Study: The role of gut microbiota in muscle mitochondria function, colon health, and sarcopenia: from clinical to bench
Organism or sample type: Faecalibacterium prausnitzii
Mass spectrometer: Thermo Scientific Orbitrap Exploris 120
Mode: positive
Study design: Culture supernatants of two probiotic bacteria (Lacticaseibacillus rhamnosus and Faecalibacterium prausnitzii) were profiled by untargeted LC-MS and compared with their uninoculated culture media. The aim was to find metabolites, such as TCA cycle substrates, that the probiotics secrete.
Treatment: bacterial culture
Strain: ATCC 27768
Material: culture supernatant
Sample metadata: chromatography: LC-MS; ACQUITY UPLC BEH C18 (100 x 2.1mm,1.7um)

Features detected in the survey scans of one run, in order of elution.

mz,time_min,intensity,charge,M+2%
520.3,2.28,4.0e5,-,-
451.2,2.28,3.8e5,-,-
615.4,2.28,3.7e5,-,-
714.4,2.28,2.9e5,-,-
300.1,2.29,1.9e6,-,-
166.1,2.29,1.5e6,-,-
483.3,2.29,1.4e6,-,-
354.2,2.29,1.4e6,-,-
276.1,2.29,1.3e6,-,-
226.1,2.29,1.1e6,-,-
459.2,2.29,1.0e6,1,-
663.4,2.29,1.0e6,-,-
554.4,2.29,9.6e5,-,-
197.1,2.29,7.0e5,-,-
209.1,2.29,6.8e5,-,-
804.5,2.29,6.2e5,1,-
370.2,2.29,5.2e5,-,-
642.3,2.29,4.4e5,-,-
584.4,2.29,4.4e5,-,-
612.4,2.29,4.0e5,-,-
537.7,2.29,3.4e5,-,-
822.5,2.29,3.1e5,-,-
571.3,2.29,2.5e5,-,-
432.2,2.30,3.3e6,-,-
303.1,2.30,2.9e6,-,-
441.3,2.30,2.8e6,1,-
231.2,2.30,2.4e6,1,-
174.0,2.30,2.2e6,-,-
306.1,2.30,2.1e6,-,-
407.2,2.30,2.0e6,-,-
447.3,2.30,1.8e6,1,-
769.3,2.30,1.2e6,1,-
265.2,2.30,1.1e6,-,-
691.4,2.30,8.1e5,-,-
325.1,2.30,7.7e5,-,-
523.3,2.30,5.1e5,-,-
190.0,2.30,5.1e5,-,-
570.3,2.30,4.1e5,-,-
785.3,2.30,3.7e5,-,-
797.5,2.30,3.5e5,1,-
